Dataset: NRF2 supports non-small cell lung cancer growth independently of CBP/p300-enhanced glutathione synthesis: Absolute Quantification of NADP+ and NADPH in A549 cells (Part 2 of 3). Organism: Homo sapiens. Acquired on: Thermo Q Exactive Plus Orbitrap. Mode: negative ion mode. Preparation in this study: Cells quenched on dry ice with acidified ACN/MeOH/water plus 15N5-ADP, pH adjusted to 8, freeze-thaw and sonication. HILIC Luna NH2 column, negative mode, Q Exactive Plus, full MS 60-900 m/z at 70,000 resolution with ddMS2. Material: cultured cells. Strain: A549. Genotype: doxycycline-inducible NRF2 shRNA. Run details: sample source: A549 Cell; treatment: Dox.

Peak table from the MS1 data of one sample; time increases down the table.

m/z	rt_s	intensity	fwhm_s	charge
288.008	35	8.3e5	9	-
554.040	35	8.1e5	7	-
791.026	35	6.0e5	7	-
628.023	35	5.4e5	9	-
144.025	35	5.1e5	9	-
897.504	35	4.6e5	10	-
241.093	35	3.7e5	6	-
95.014	35	2.3e5	2	-
577.550	35	2.1e5	4	-
862.005	36	1.2e6	3	-
493.995	36	1.1e6	10	-
444.085	36	9.8e5	5	-
161.046	36	8.7e5	4	-
526.087	36	7.1e5	5	-
635.015	36	6.2e5	3	-
741.006	36	5.6e5	8	-
608.091	36	5.6e5	4	-
155.033	36	5.6e5	11	-
223.001	36	5.4e5	7	-
392.212	36	4.8e5	2	-
622.082	36	3.4e5	3	-
703.513	36	2.5e5	3	-
212.065	36	1.1e6	5	-
354.016	36	1.1e6	11	-
180.060	36	6.3e5	5	-
458.076	36	5.8e5	3	-
376.072	36	5.8e5	3	-
597.008	36	4.6e5	4	-
129.006	36	3.8e5	12	-
296.136	36	3.6e5	4	-
511.028	36	3.5e5	11	-
526.987	36	2.7e5	5	-
343.062	36	2.6e5	4	-
108.007	36	5.4e5	13	-
873.984	36	3.7e5	2	-
843.518	36	3.4e5	7	-
525.076	36	2.5e5	3	-
442.069	37	1.7e6	4	-
555.215	37	1.5e6	2	-
141.030	37	1.1e6	6	-
362.081	37	9.5e5	4	-
280.078	37	8.9e5	4	-
637.218	37	7.5e5	2	1
403.083	37	6.7e5	4	-
719.221	37	5.3e5	2	-
294.069	37	4.7e5	5	-
222.062	37	3.7e5	5	-
823.011	37	3.6e5	8	-
471.009	37	3.5e5	14	-
295.189	37	3.0e5	2	-
680.013	37	2.8e5	4	-
554.015	37	2.4e5	3	-
473.211	37	1.9e6	2	1
223.011	37	1.5e6	6	-
691.491	37	3.3e5	2	-
860.995	37	2.2e5	4	-
658.001	37	1.8e6	10	-
278.062	37	1.7e6	4	-
410.081	37	1.2e6	2	1
272.013	37	1.2e6	12	-
492.084	37	1.0e6	2	-
328.078	37	9.9e5	3	-
606.076	37	9.1e5	3	-
627.977	37	8.2e5	3	-
225.062	37	7.2e5	5	-
574.087	37	6.2e5	2	-
688.078	37	5.8e5	4	-
770.083	37	4.4e5	3	-
653.989	37	3.3e5	4	-
182.044	37	2.4e5	2	-
99.007	38	1.9e6	5	-
360.066	38	1.5e6	4	-
223.002	38	5.3e5	2	-
832.985	38	5.2e5	9	-
312.050	38	4.9e5	2	-
568.979	38	3.2e5	2	-
558.060	38	3.2e5	2	-
465.018	38	2.5e5	2	-
813.036	38	2.1e5	2	-
524.072	38	1.3e6	4	-
148.044	38	9.2e5	2	-
285.086	38	5.6e5	3	-
476.056	38	4.9e5	2	-
394.054	38	4.6e5	2	-
518.024	38	4.6e5	5	-
586.975	38	4.0e5	5	-
656.091	38	4.0e5	2	-
635.995	38	3.3e5	6	-
443.073	38	2.4e5	3	-
609.490	38	2.4e5	2	-
735.992	38	2.3e5	2	-
577.007	38	2.2e5	3	-
786.079	38	2.1e5	2	-
873.030	38	1.9e5	3	-
230.047	38	1.6e6	3	-
141.026	38	1.6e6	18	-
223.005	38	8.3e5	3	-
218.130	38	5.0e5	2	-
223.039	38	3.7e5	2	-
449.092	38	3.1e5	2	-
458.063	38	1.3e6	2	-
294.058	38	1.2e6	2	-
203.083	38	1.2e6	3	-
744.067	38	5.6e5	2	-
622.070	38	4.9e5	3	-
450.981	38	3.3e5	6	-
669.482	38	3.1e5	3	-
197.063	38	2.9e5	4	-
498.057	39	1.9e6	3	1
376.061	39	1.3e6	2	-
540.067	39	8.7e5	2	-
326.141	39	6.1e5	2	-
141.035	39	5.2e5	4	-
140.999	39	4.5e5	5	-
134.047	39	4.2e5	5	-
814.986	39	4.2e5	2	-
257.047	39	2.8e5	9	-
131.055	39	2.6e5	2	-
176.047	39	2.3e5	2	-
252.047	39	1.9e6	3	-
580.059	39	1.3e6	2	-
662.063	39	8.0e5	2	-
501.118	39	5.5e5	3	-
583.120	39	4.6e5	3	-
704.076	39	4.4e5	2	-
168.067	39	4.4e5	2	-
553.992	39	3.7e5	4	-
368.977	39	2.7e5	2	-
199.171	39	1.8e5	2	-
293.176	39	5.2e5	1	-
141.054	39	4.2e5	4	-
90.010	39	3.6e5	1	-
172.092	39	2.2e5	2	-
223.042	39	2.0e5	3	-
157.124	40	1.9e6	2	-
484.041	40	8.6e5	3	-
223.035	40	5.4e5	4	-
94.005	40	5.4e5	2	-
699.492	40	4.5e5	2	-
572.393	40	3.7e5	2	-
471.118	40	3.6e5	2	-
705.989	40	3.3e5	2	-
613.004	40	2.1e5	7	-
552.992	40	1.7e6	3	-
129.056	40	1.6e6	3	-
590.968	40	1.6e6	3	1
672.971	40	1.5e6	2	1
508.965	40	1.4e6	4	-
524.997	40	1.2e6	3	-
637.081	40	1.2e6	3	1
320.034	40	1.1e6	3	-
634.995	40	1.1e6	2	-
135.971	40	1.1e6	2	-
664.984	40	9.8e5	2	-
754.974	40	9.6e5	2	-
194.989	40	9.3e5	2	-
813.016	40	8.8e5	2	-
337.111	40	8.8e5	4	-
419.114	40	8.1e5	3	-
93.010	40	8.0e5	2	-
716.997	40	5.8e5	2	-
836.978	40	5.7e5	2	-
719.085	40	5.3e5	2	-
746.987	40	5.2e5	2	-
566.044	40	5.0e5	2	-
389.116	40	4.7e5	1	-
277.123	40	4.1e5	2	-
648.048	40	3.9e5	2	-
387.251	40	3.5e5	2	-
256.092	40	3.4e5	5	-
238.070	40	3.3e5	2	-
514.030	40	3.2e5	2	-
610.370	40	3.1e5	2	-
600.030	40	2.5e5	2	-
389.988	40	2.4e5	5	-
623.066	40	1.9e5	4	-
514.350	40	1.9e5	3	-
798.999	40	1.9e5	1	-
620.976	40	1.8e5	3	-
658.956	40	1.7e5	5	-
360.990	40	1.8e6	5	-
442.993	40	1.5e6	5	1
500.978	40	1.4e6	4	-
582.981	40	1.2e6	3	-
402.038	40	1.1e6	4	-
131.083	40	8.8e5	5	-
495.057	40	6.9e5	3	-
148.008	40	4.7e5	2	-
577.060	40	3.8e5	2	-
538.975	40	3.4e5	3	-
500.015	40	2.8e5	3	-
420.973	40	2.7e5	4	-
266.062	40	2.4e5	5	-
348.066	40	2.2e5	2	-
456.973	40	2.0e5	5	-
432.027	41	3.0e5	2	-
347.022	41	2.8e5	4	-
735.059	41	2.4e5	3	-
336.972	41	1.6e6	5	-
418.975	41	1.5e6	5	-
413.053	41	1.0e6	4	-
238.031	41	9.9e5	4	-
377.056	41	8.5e5	7	-
426.962	41	7.4e5	5	-
459.059	41	5.9e5	7	-
211.059	41	5.6e5	3	-
653.055	41	4.8e5	3	-
642.993	41	4.7e5	3	-
376.964	41	3.0e5	9	-
475.033	41	2.8e5	6	-
540.971	41	2.7e5	4	-
418.012	41	2.3e5	2	-
228.062	41	2.0e5	5	-
748.957	41	2.0e5	3	-
265.021	41	1.9e5	5	-
190.016	41	1.8e6	6	-
249.047	41	1.7e6	4	-
99.007	41	1.6e6	8	-
313.113	41	1.5e6	6	1
489.049	41	1.4e6	3	1
407.046	41	1.2e6	3	-
325.042	41	1.1e6	5	-
331.050	41	1.1e6	4	-
220.996	41	8.1e5	27	-
571.052	41	8.0e5	3	-
303.052	41	6.1e5	3	-
272.019	41	4.9e5	5	-
458.967	41	4.3e5	4	-
354.023	41	4.3e5	3	-
385.055	41	4.0e5	5	-
364.061	41	3.6e5	3	-
606.942	41	3.6e5	4	-
395.117	41	3.3e5	2	-
446.064	41	3.0e5	5	-
606.999	41	2.9e5	4	-
477.120	41	2.6e5	3	-
146.059	41	2.6e5	7	-
549.061	41	2.5e5	2	-
322.956	41	2.5e5	5	-
505.023	41	2.3e5	2	-
344.073	41	2.3e5	4	-
576.953	41	2.2e5	7	-
616.027	41	2.2e5	4	-
336.008	41	2.2e5	4	-
399.038	41	2.1e5	6	-
404.959	41	2.1e5	4	-
494.949	41	2.0e5	5	-
223.038	41	1.9e5	5	-
632.001	41	1.9e5	2	-
229.044	41	1.8e5	2	-
587.026	41	1.7e5	2	-
186.018	41	1.6e5	2	-
167.044	41	1.8e6	6	-
278.987	41	1.7e6	24	-
180.067	41	1.7e6	6	-
243.039	41	1.3e6	6	-
396.983	41	8.5e5	5	-
63.963	41	8.4e5	7	-
300.010	41	8.1e5	6	-
560.992	41	7.2e5	5	-
262.070	41	6.7e5	5	-
282.057	41	5.7e5	3	-
219.007	41	4.8e5	26	-
541.062	41	3.9e5	5	-
467.058	41	3.8e5	4	-
246.003	41	2.3e5	7	-
630.961	41	2.1e5	3	-
492.013	41	1.8e5	4	-
361.994	41	1.7e5	8	-
341.156	41	1.7e5	3	-
478.988	42	1.0e6	5	1
534.024	42	5.7e5	3	-
303.988	42	5.4e5	4	-
243.030	42	3.8e5	4	-
549.998	42	3.1e5	3	-
428.977	42	2.1e5	6	-
81.953	42	1.9e5	7	-
126.020	42	1.6e5	7	-
329.088	42	1.6e5	3	-
456.996	42	1.5e5	10	-
370.017	42	1.4e6	4	1
292.059	42	1.3e6	6	1
452.020	42	1.3e6	4	-
184.059	42	6.3e5	5	-
128.036	42	6.2e5	7	-
366.994	42	6.1e5	5	-
467.994	42	5.5e5	3	-
224.979	42	5.0e5	13	-
385.991	42	4.6e5	3	-
208.006	42	4.4e5	5	-
208.096	42	3.2e5	4	-
219.000	42	3.0e5	27	-
64.970	42	2.5e5	4	-
232.014	42	2.5e5	3	-
438.005	42	2.4e5	5	-
142.013	42	2.4e5	5	-
486.962	42	2.2e5	2	-
364.000	42	1.6e5	3	-
118.051	42	1.4e6	8	-
439.243	42	6.3e5	3	-
273.998	42	3.3e5	3	-
271.004	42	2.9e5	5	-
356.001	42	2.7e5	3	-
346.974	42	2.6e5	15	-
408.284	42	2.4e5	6	-
125.098	42	2.4e5	3	-
302.999	42	2.1e5	5	-
292.966	42	2.1e5	5	-
442.271	42	2.0e5	5	-
284.052	42	1.9e5	5	-
464.971	42	1.9e5	4	-
410.009	42	1.7e5	7	-
191.995	43	9.8e5	6	-
523.329	43	6.2e5	6	-
554.371	43	1.9e5	6	-
521.246	43	1.9e5	3	-
450.294	43	1.8e5	6	-
485.313	43	1.1e6	5	1
102.056	43	7.2e5	7	-
527.324	43	5.6e5	7	-
461.292	43	4.5e5	6	-
207.014	43	4.4e5	5	-
364.239	43	3.7e5	3	-
475.307	43	3.1e5	6	-
281.997	43	2.9e5	6	-
425.292	43	2.6e5	2	-
164.000	43	2.3e5	10	-
141.039	43	2.2e5	7	-
242.076	43	2.2e5	5	-
276.064	43	2.2e5	6	-
555.354	43	1.7e5	2	-
567.355	43	1.7e5	7	-
599.382	43	1.5e5	6	-
209.010	43	1.3e5	3	-
497.313	43	1.5e6	6	1
407.281	43	1.2e6	5	-
433.297	43	5.9e5	6	1
509.313	43	5.2e5	8	-
286.103	43	4.6e5	6	-
494.302	43	3.5e5	6	-
390.255	43	2.6e5	6	-
447.276	43	2.6e5	7	-
454.271	43	2.4e5	6	-
551.324	43	2.3e5	6	-
393.030	43	1.9e5	7	-
295.053	44	1.2e6	7	-
449.292	44	8.8e5	6	-
125.011	44	8.7e5	9	-
221.985	44	8.0e5	6	-
419.281	44	7.9e5	6	1
539.324	44	6.0e5	7	-
435.276	44	5.8e5	7	-
553.340	44	4.9e5	5	1
468.287	44	4.7e5	6	1
525.345	44	3.7e5	6	-
214.049	44	3.5e5	6	-
463.308	44	3.1e5	6	-
268.042	44	3.0e5	6	-
567.319	44	2.1e5	6	-
317.034	44	2.0e5	6	-
374.062	44	1.9e5	5	-
374.969	44	1.9e5	6	-
481.319	44	1.9e5	5	-
635.359	44	1.8e5	7	-
432.049	44	1.8e5	5	-
529.369	44	1.6e5	3	-
207.969	44	1.5e5	5	-
278.154	44	1.3e5	2	-
467.302	44	4.6e5	7	-
227.101	44	3.7e5	4	-
311.027	44	2.0e5	6	-
528.326	44	1.6e5	6	-
524.331	44	1.6e5	6	-
505.319	44	1.4e5	2	-
343.224	44	1.2e5	4	-
186.039	44	1.5e6	5	-
207.070	44	1.1e6	6	-
108.013	44	7.8e5	7	-
513.308	44	4.2e5	6	-
272.086	44	3.6e5	5	-
541.340	44	2.8e5	8	-
406.249	44	2.2e5	4	-
163.019	44	2.0e5	5	-
489.287	44	1.8e5	6	-
350.045	44	1.6e5	5	-
245.097	44	9.0e4	3	-
299.098	45	4.3e5	4	-
537.344	45	2.9e5	7	-
278.043	45	2.5e5	5	-
132.050	45	2.4e5	9	-
176.000	45	2.3e5	6	-
453.287	45	2.3e5	6	-
471.297	45	2.2e5	6	-
683.269	45	2.0e5	5	-
82.030	45	1.5e5	25	-
229.044	45	1.4e5	6	-
211.065	45	2.0e5	6	-
541.303	45	1.4e5	6	-
145.098	45	8.3e5	6	-
176.043	45	7.0e5	6	-
